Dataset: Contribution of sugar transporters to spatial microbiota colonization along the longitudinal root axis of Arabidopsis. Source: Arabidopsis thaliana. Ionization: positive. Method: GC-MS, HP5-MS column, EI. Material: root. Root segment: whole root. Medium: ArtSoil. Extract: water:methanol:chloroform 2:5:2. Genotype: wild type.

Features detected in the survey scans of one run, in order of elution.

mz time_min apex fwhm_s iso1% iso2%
141.054 11.14 4.7e3 2 - -
93.540 11.14 4.5e3 2 13 -
86.049 11.14 4.1e3 2 - -
228.117 11.14 4.0e3 1 - -
83.027 11.14 3.5e3 2 - -
237.111 11.14 6.7e3 2 - -
283.148 11.14 4.4e3 2 - -
222.083 11.14 3.6e3 2 - -
96.079 11.15 2.2e4 2 - -
82.063 11.15 7.0e3 2 - -
94.063 11.15 5.2e3 2 - -
67.048 11.15 3.6e3 2 - -
97.086 11.15 3.5e3 2 - -
110.094 11.15 3.1e3 2 - -
61.010 11.15 2.0e4 2 8 9
124.109 11.15 3.2e3 1 - -
186.055 11.16 1.9e4 2 13 -
173.083 11.16 7.1e3 2 - -
248.109 11.16 6.0e3 2 21 10
116.045 11.16 2.7e3 3 - -
276.103 11.16 1.9e4 2 23 10
129.066 11.16 5.3e3 1 - -
201.077 11.16 4.8e3 2 24 -
145.087 11.16 3.5e3 2 - -
117.038 11.16 3.4e3 1 - -
232.114 11.19 3.9e3 2 22 13
140.083 11.19 3.3e3 2 - -
144.059 11.20 3.8e3 2 - -
128.084 11.20 2.7e3 2 - -
100.055 11.20 1.9e4 2 - -
246.129 11.20 1.7e4 2 - -
142.065 11.20 1.4e4 2 - -
143.051 11.20 1.3e4 2 - -
172.094 11.20 1.3e4 2 - -
130.054 11.20 1.1e4 2 - -
133.044 11.20 1.1e4 2 - -
131.037 11.20 9.7e3 4 - -
214.099 11.20 5.4e3 2 - -
146.078 11.20 4.9e3 2 - -
68.048 11.20 4.3e3 2 - -
247.128 11.20 4.2e3 2 - -
307.149 11.20 4.1e3 2 - -
219.099 11.20 3.4e3 2 - -
114.070 11.20 3.2e3 2 - -
173.093 11.20 2.8e3 1 - -
102.068 11.20 2.9e3 1 - -
299.066 11.23 5.5e3 2 - -
110.019 11.25 2.8e3 3 - -
97.099 11.26 1.3e4 2 9 -
252.073 11.26 1.2e4 2 19 6
117.035 11.26 9.7e3 2 - -
83.051 11.26 6.9e3 1 - -
159.080 11.26 4.5e3 2 - -
231.137 11.26 3.9e3 2 - -
139.108 11.26 3.8e3 2 - -
174.096 11.26 3.6e3 2 - -
83.081 11.26 3.1e3 2 - -
211.046 11.26 2.7e3 2 - -
155.103 11.26 1.3e4 2 - -
173.095 11.26 1.2e4 2 - -
157.067 11.26 8.6e3 2 - -
109.099 11.26 4.9e3 2 - -
69.068 11.26 4.6e3 2 - -
213.126 11.26 4.6e3 2 19 -
127.109 11.26 4.5e3 2 - -
229.157 11.26 4.4e3 2 - -
111.114 11.26 3.8e3 2 14 -
245.150 11.26 3.7e3 2 27 -
115.109 11.26 2.7e3 2 - -
143.050 11.26 4.8e3 2 - -
130.063 11.27 3.3e3 7 - -
73.122 11.27 3.2e3 3 - -
71.989 11.27 2.9e3 2 - -
171.073 11.27 2.4e4 2 19 -
100.019 11.27 1.3e4 2 11 -
329.134 11.27 6.7e3 2 30 17
199.068 11.27 5.5e3 2 20 13
215.064 11.27 3.3e3 1 - -
189.083 11.27 3.2e3 2 - -
155.097 11.30 1.6e4 2 - -
217.101 11.30 2.8e3 2 - -
83.059 11.31 4.4e3 5 - -
78.027 11.32 4.4e3 3 - -
278.201 11.33 3.4e3 1 29 -
278.199 11.33 4.0e3 2 24 -
221.080 11.34 3.4e3 2 23 -
120.077 11.35 3.9e3 2 14 -
239.051 11.38 5.1e3 2 21 -
107.015 11.40 3.6e3 96 - -
447.100 11.41 2.9e3 2 42 27
292.128 11.41 1.3e4 2 29 14
117.034 11.41 3.9e3 2 - -
147.170 11.41 3.6e3 28 - -
205.103 11.41 3.1e3 2 - -
78.023 11.41 7.5e3 22 - -
220.090 11.41 6.0e3 2 - -
217.103 11.41 4.5e3 2 24 12
66.020 11.46 3.0e3 85 - -
243.208 11.48 2.9e3 2 22 -
207.028 11.50 1.2e4 2 - -
